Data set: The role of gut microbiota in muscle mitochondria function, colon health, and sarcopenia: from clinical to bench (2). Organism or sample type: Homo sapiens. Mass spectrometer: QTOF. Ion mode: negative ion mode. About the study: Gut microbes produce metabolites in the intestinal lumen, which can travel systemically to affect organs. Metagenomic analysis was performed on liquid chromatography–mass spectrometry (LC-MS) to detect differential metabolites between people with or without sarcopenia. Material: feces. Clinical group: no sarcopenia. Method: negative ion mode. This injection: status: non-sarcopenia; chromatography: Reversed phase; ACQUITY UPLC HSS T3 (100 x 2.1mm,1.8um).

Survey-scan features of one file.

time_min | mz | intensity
5.28 | 407.280 | 1.3e5
5.28 | 443.257 | 3.8e4
5.28 | 815.566 | 1.6e4
5.28 | 61.989 | 8.6e3
5.28 | 568.120 | 3.6e3
5.28 | 201.020 | 2.9e3
5.28 | 532.144 | 2.0e3
5.30 | 188.071 | 2.9e3
5.32 | 127.077 | 9.1e3
5.32 | 115.077 | 7.3e3
5.33 | 221.843 | 3.7e3
5.33 | 421.258 | 1.7e3
5.34 | 429.194 | 1.9e3
5.35 | 149.061 | 1.0e4
5.35 | 255.822 | 4.9e3
5.36 | 209.949 | 2.0e3
5.37 | 257.819 | 5.0e3
5.38 | 445.189 | 3.7e3
5.38 | 259.816 | 1.8e3
5.39 | 607.312 | 1.7e3
5.40 | 173.118 | 7.0e3
5.40 | 589.234 | 3.6e3
5.45 | 464.193 | 5.1e3
5.50 | 465.285 | 9.7e3
5.50 | 811.534 | 3.3e3
5.51 | 450.215 | 6.5e5
5.51 | 405.264 | 4.4e4
5.51 | 901.435 | 3.6e4
5.51 | 472.196 | 1.9e4
5.51 | 441.240 | 9.4e3
5.51 | 548.181 | 5.0e3
5.51 | 611.054 | 4.7e3
5.51 | 350.162 | 2.8e3
5.51 | 179.086 | 2.6e3
5.51 | 923.414 | 2.3e3
5.51 | 575.078 | 2.1e3
5.51 | 550.138 | 1.8e3
5.51 | 551.152 | 1.8e3
5.51 | 406.224 | 1.7e3
5.54 | 405.156 | 2.6e3
5.57 | 353.233 | 7.1e3
5.57 | 219.845 | 5.8e3
5.59 | 276.160 | 1.9e3
5.64 | 369.173 | 1.4e4
5.64 | 170.997 | 1.8e3
5.65 | 413.199 | 6.9e3
5.65 | 345.227 | 3.2e3
5.66 | 391.176 | 9.0e3
5.66 | 515.227 | 6.8e3
5.66 | 491.183 | 4.0e3
5.66 | 436.160 | 3.8e3
5.66 | 518.202 | 3.4e3
5.66 | 403.268 | 2.0e3
5.67 | 403.249 | 3.4e3
5.70 | 209.949 | 2.7e3
5.71 | 371.149 | 4.1e3
5.73 | 199.805 | 4.6e3
5.75 | 204.100 | 9.0e3
5.76 | 815.568 | 2.8e5
5.76 | 407.281 | 2.4e5
5.76 | 443.257 | 1.5e5
5.76 | 470.276 | 1.3e5
5.76 | 61.989 | 2.1e4
5.76 | 492.256 | 5.2e3
5.76 | 568.120 | 4.7e3
5.76 | 837.547 | 3.4e3
5.76 | 532.144 | 3.0e3
5.76 | 505.247 | 2.4e3
5.76 | 445.190 | 3.8e3
5.76 | 465.238 | 2.6e3
5.78 | 813.550 | 5.1e3
5.78 | 227.129 | 2.1e3
5.79 | 468.259 | 4.4e3
5.80 | 242.176 | 3.8e3
5.81 | 450.214 | 8.5e4
5.81 | 472.195 | 3.0e3
5.82 | 371.149 | 5.5e3
5.83 | 465.285 | 2.9e3
5.85 | 485.220 | 1.1e4
5.85 | 536.322 | 9.2e3
5.85 | 411.105 | 2.7e3
5.86 | 360.108 | 3.2e4
5.86 | 297.113 | 1.5e4
5.86 | 333.089 | 8.1e3
5.88 | 405.264 | 4.2e4
5.88 | 441.240 | 9.4e3
5.88 | 329.233 | 3.8e3
5.88 | 443.245 | 3.0e3
5.90 | 450.214 | 4.0e4
5.90 | 520.326 | 2.9e3
5.91 | 472.195 | 2.1e3
5.93 | 403.248 | 8.8e3
5.98 | 487.236 | 8.5e3
5.98 | 301.201 | 2.6e3
5.98 | 513.288 | 1.8e3
6.04 | 209.949 | 2.9e3
6.05 | 185.118 | 2.1e3
6.05 | 229.144 | 1.8e4
6.09 | 187.134 | 6.0e3
6.10 | 495.331 | 2.1e3
6.14 | 371.189 | 7.0e3
6.18 | 407.280 | 3.7e4
6.18 | 161.036 | 1.3e4
6.18 | 443.256 | 9.8e3
6.18 | 470.275 | 4.1e3
6.18 | 815.565 | 2.5e3
6.20 | 471.242 | 9.5e4
6.20 | 589.301 | 4.3e3
6.22 | 515.227 | 2.1e4
6.22 | 578.223 | 1.5e4
6.22 | 551.204 | 2.0e3
6.22 | 285.124 | 1.7e3
6.25 | 459.238 | 3.9e3
6.25 | 522.233 | 3.3e3
6.30 | 573.240 | 1.2e5
6.30 | 636.235 | 1.5e4
6.31 | 469.226 | 5.0e4
6.31 | 589.233 | 2.1e3
6.32 | 405.264 | 1.4e5
6.32 | 811.535 | 4.6e4
6.32 | 441.241 | 4.3e4
6.32 | 468.259 | 1.0e4
6.32 | 61.989 | 8.7e3
6.32 | 490.241 | 1.9e3
6.33 | 566.104 | 2.0e3
6.35 | 415.215 | 9.0e3
6.36 | 465.285 | 1.4e4
6.40 | 487.236 | 4.5e3
6.41 | 403.248 | 2.9e3
6.42 | 367.158 | 1.6e4
6.43 | 471.242 | 2.1e5
6.44 | 493.223 | 2.1e3
6.44 | 587.285 | 2.1e3
6.47 | 450.213 | 4.4e3
6.48 | 573.239 | 2.0e4
6.48 | 636.233 | 1.8e3
6.50 | 415.215 | 2.5e3
6.51 | 487.236 | 3.8e3
6.56 | 411.183 | 4.9e3
6.56 | 143.108 | 1.9e3
6.60 | 467.299 | 2.2e3
6.60 | 407.279 | 1.9e3
6.61 | 397.205 | 1.7e4
6.61 | 369.173 | 2.0e3
6.63 | 437.196 | 2.9e3
6.67 | 469.226 | 5.0e4
6.69 | 497.347 | 4.8e3
6.69 | 520.326 | 3.4e3
6.69 | 239.060 | 3.3e3
6.69 | 473.303 | 2.8e3
6.69 | 223.028 | 2.4e3
6.71 | 467.210 | 3.9e3
6.72 | 219.978 | 2.3e3
6.72 | 243.899 | 1.8e3
6.73 | 201.149 | 6.4e3
6.73 | 209.949 | 3.8e3
6.73 | 199.133 | 1.9e3
6.74 | 217.003 | 3.3e3
6.75 | 589.233 | 2.2e3
6.76 | 227.129 | 1.3e4
6.79 | 432.204 | 3.3e4
6.79 | 495.198 | 1.9e3
6.79 | 618.223 | 3.8e3
6.84 | 469.226 | 1.0e5
6.84 | 425.199 | 1.7e3
6.85 | 183.139 | 4.8e3
6.86 | 227.129 | 9.3e4
6.86 | 329.233 | 2.3e3
6.86 | 387.969 | 2.1e3
6.86 | 389.967 | 1.7e3
6.89 | 369.173 | 5.1e3
6.89 | 468.259 | 4.8e3
6.89 | 405.263 | 3.3e3
6.89 | 441.240 | 2.5e3
6.89 | 520.326 | 1.9e3
6.89 | 815.567 | 2.0e5
6.89 | 407.280 | 1.2e5
6.89 | 443.257 | 1.1e5
6.89 | 470.276 | 8.0e4
6.89 | 61.989 | 1.7e4
6.89 | 813.550 | 1.2e4
6.89 | 837.547 | 3.9e3
6.89 | 492.256 | 3.6e3
6.89 | 507.204 | 3.1e3
6.90 | 391.285 | 1.9e4
6.90 | 799.571 | 1.1e4
6.90 | 568.119 | 2.1e3
6.92 | 427.261 | 1.8e3
6.93 | 982.987 | 2.0e3
6.94 | 471.241 | 2.3e4
6.99 | 215.165 | 3.4e3
7.02 | 589.301 | 1.3e4
7.02 | 652.296 | 2.7e3
7.03 | 591.318 | 4.7e4
7.03 | 654.313 | 3.0e4
7.03 | 627.293 | 9.0e3
7.04 | 1024.527 | 8.5e3
7.04 | 548.211 | 2.3e3
7.06 | 350.162 | 7.4e3
7.06 | 391.202 | 3.5e3
7.06 | 178.078 | 2.8e3
7.07 | 434.220 | 2.0e6
7.07 | 869.447 | 9.7e5
7.07 | 179.086 | 2.0e4
7.07 | 532.186 | 5.4e3
7.07 | 907.395 | 5.2e3
7.07 | 235.099 | 3.2e3
7.07 | 304.156 | 2.9e3
7.07 | 532.150 | 1.7e3
7.08 | 534.144 | 4.7e4
7.08 | 497.215 | 2.2e4
7.08 | 891.427 | 2.0e4
7.08 | 390.229 | 3.0e3
7.09 | 456.201 | 2.8e4
7.10 | 391.285 | 2.1e4
7.10 | 451.305 | 1.3e4
7.10 | 427.261 | 7.1e3
7.10 | 783.576 | 6.1e3
7.11 | 595.059 | 1.8e3
7.17 | 591.318 | 9.2e4
7.17 | 654.314 | 9.1e4
7.17 | 627.294 | 2.2e4
7.17 | 589.302 | 2.0e4
7.17 | 61.989 | 7.6e3
7.17 | 652.297 | 5.6e3
7.17 | 691.242 | 3.5e3
7.17 | 671.291 | 1.8e3
7.17 | 689.284 | 1.8e3
7.18 | 613.298 | 1.9e3
7.21 | 267.123 | 2.0e3
7.23 | 399.220 | 3.9e3
7.24 | 389.269 | 4.3e4
7.24 | 197.808 | 6.2e3
7.24 | 195.811 | 5.3e3
7.24 | 199.805 | 3.1e3
7.25 | 160.842 | 3.1e3
7.25 | 779.544 | 3.0e3
7.25 | 162.839 | 2.7e3
7.25 | 425.246 | 2.3e3
7.26 | 427.215 | 5.1e3
7.29 | 215.165 | 7.7e3
7.30 | 359.189 | 4.6e3
7.31 | 217.003 | 3.6e3
7.31 | 255.821 | 1.9e3
7.31 | 257.819 | 1.9e3
7.33 | 209.948 | 3.5e3
7.33 | 79.958 | 2.6e3
7.33 | 337.238 | 2.3e3
7.34 | 219.845 | 2.2e3
7.35 | 554.347 | 1.9e3
7.37 | 576.213 | 3.6e3
7.37 | 513.217 | 2.8e3
7.38 | 389.269 | 1.9e4
7.38 | 589.234 | 4.5e3
7.38 | 425.245 | 3.1e3
7.41 | 573.240 | 1.3e5
7.41 | 673.164 | 1.8e3
7.46 | 391.285 | 3.0e4
7.47 | 589.234 | 8.7e3
7.47 | 427.261 | 6.7e3
7.47 | 454.203 | 1.7e3
7.48 | 451.304 | 2.7e3
7.49 | 395.189 | 2.5e3
7.51 | 389.269 | 5.7e4
7.51 | 779.545 | 2.9e4
7.51 | 449.290 | 2.0e4
7.51 | 425.246 | 1.2e4
7.51 | 474.246 | 1.9e3
7.52 | 373.165 | 7.4e3
7.53 | 471.241 | 2.5e4
7.55 | 391.285 | 4.3e4
7.55 | 427.261 | 1.2e4
7.55 | 783.574 | 2.9e3
7.58 | 437.240 | 1.3e4
7.58 | 61.989 | 1.1e4
7.58 | 410.220 | 3.1e3
7.58 | 374.244 | 3.8e3
7.58 | 434.265 | 1.9e3
7.60 | 209.949 | 3.6e3
7.64 | 424.246 | 1.7e4
7.65 | 389.269 | 6.1e4
7.65 | 779.544 | 1.0e4
7.65 | 449.290 | 3.3e3
7.66 | 557.244 | 3.1e4
7.66 | 620.239 | 3.7e3
7.69 | 157.123 | 3.6e3
7.72 | 473.217 | 4.2e3
7.74 | 313.238 | 3.8e3
7.75 | 436.336 | 2.2e3
7.80 | 387.253 | 1.2e4
7.80 | 447.310 | 2.5e3
7.81 | 438.261 | 2.2e3
7.84 | 313.238 | 3.3e3
7.87 | 389.268 | 2.1e3
7.88 | 209.949 | 4.4e3
7.88 | 219.977 | 2.4e3
7.88 | 171.139 | 2.3e3
7.90 | 229.181 | 4.5e3
7.92 | 618.224 | 1.1e4
7.96 | 515.303 | 1.8e3
7.97 | 453.231 | 1.4e5
7.99 | 438.262 | 3.4e4
8.00 | 500.127 | 2.7e3
8.01 | 446.139 | 3.6e3
8.01 | 527.145 | 2.0e3
8.02 | 450.261 | 1.8e3
8.12 | 391.285 | 3.4e4
8.12 | 783.576 | 3.4e4
8.12 | 451.305 | 1.9e4
8.12 | 427.261 | 1.7e4
8.12 | 476.262 | 2.1e3
8.12 | 499.308 | 1.8e3
8.15 | 877.529 | 2.2e3
8.16 | 438.262 | 6.1e4
8.16 | 538.186 | 2.3e3
8.21 | 243.899 | 4.0e3
8.22 | 541.161 | 6.7e3
8.23 | 209.948 | 4.1e3
8.29 | 391.285 | 1.0e5
8.29 | 454.280 | 1.6e4
8.29 | 476.263 | 3.8e3
8.29 | 805.557 | 2.3e3
8.30 | 783.577 | 1.1e5
8.30 | 427.262 | 7.6e4
8.30 | 491.209 | 2.1e4
8.31 | 61.989 | 1.0e4
8.31 | 434.266 | 2.3e3
8.32 | 781.560 | 2.8e3
8.34 | 134.894 | 2.7e4
8.34 | 389.269 | 7.4e3
8.34 | 425.245 | 3.6e3
8.34 | 452.264 | 3.1e3
8.35 | 436.337 | 1.5e5
8.35 | 499.332 | 7.7e4
8.35 | 536.261 | 2.5e4
8.35 | 873.679 | 2.1e4
8.35 | 874.684 | 1.9e4
8.35 | 472.312 | 3.2e3
8.35 | 521.313 | 2.2e3
8.36 | 550.328 | 2.8e3
8.46 | 453.230 | 2.4e3
8.46 | 185.154 | 2.2e3
8.48 | 576.213 | 6.3e3
8.48 | 513.218 | 3.4e3
8.49 | 449.326 | 2.3e3
8.51 | 243.196 | 2.6e3
8.52 | 515.303 | 2.9e3
8.56 | 398.217 | 1.7e3
8.58 | 118.920 | 3.6e3
8.60 | 209.949 | 3.3e3
8.62 | 415.280 | 3.0e3
8.67 | 484.132 | 3.9e3
8.67 | 511.151 | 2.1e3
8.69 | 452.278 | 6.3e4
8.69 | 552.201 | 3.6e3
8.69 | 905.560 | 3.5e3
8.72 | 597.148 | 1.9e3
8.73 | 560.218 | 9.8e3
8.73 | 497.223 | 4.4e3
8.75 | 455.246 | 7.7e3
8.78 | 271.227 | 1.3e4
8.78 | 497.293 | 3.0e3
8.86 | 243.899 | 3.7e3
8.89 | 209.948 | 2.7e3
8.89 | 525.165 | 1.9e3
8.99 | 478.292 | 3.1e3
9.03 | 436.282 | 2.9e3
9.08 | 269.212 | 3.4e3
9.10 | 429.296 | 2.2e3
9.11 | 321.242 | 3.8e3
9.20 | 117.929 | 5.0e3
9.20 | 114.934 | 2.0e3
9.25 | 297.243 | 3.4e3
9.27 | 116.929 | 5.3e4
9.28 | 375.290 | 7.2e3
9.57 | 199.170 | 2.1e3
9.59 | 205.159 | 2.0e3
9.60 | 303.196 | 2.8e3
9.74 | 375.290 | 1.2e4
9.74 | 751.585 | 3.6e3
9.74 | 435.310 | 3.1e3
9.75 | 411.266 | 2.8e3
9.84 | 384.236 | 2.2e3
9.84 | 99.926 | 1.3e4
9.84 | 132.900 | 2.9e3
9.85 | 299.259 | 1.0e5
9.85 | 134.895 | 9.6e4
9.85 | 335.235 | 1.6e4
9.93 | 373.274 | 2.7e3
9.98 | 213.186 | 4.9e3
10.06 | 265.147 | 5.4e3
10.09 | 297.243 | 2.7e4
10.09 | 153.868 | 2.4e3
10.09 | 333.219 | 2.2e3
10.10 | 155.865 | 1.9e3
10.57 | 271.227 | 9.5e3
10.57 | 61.989 | 3.8e3
10.99 | 234.819 | 2.0e3
11.01 | 481.297 | 2.3e3
11.04 | 115.921 | 8.2e3
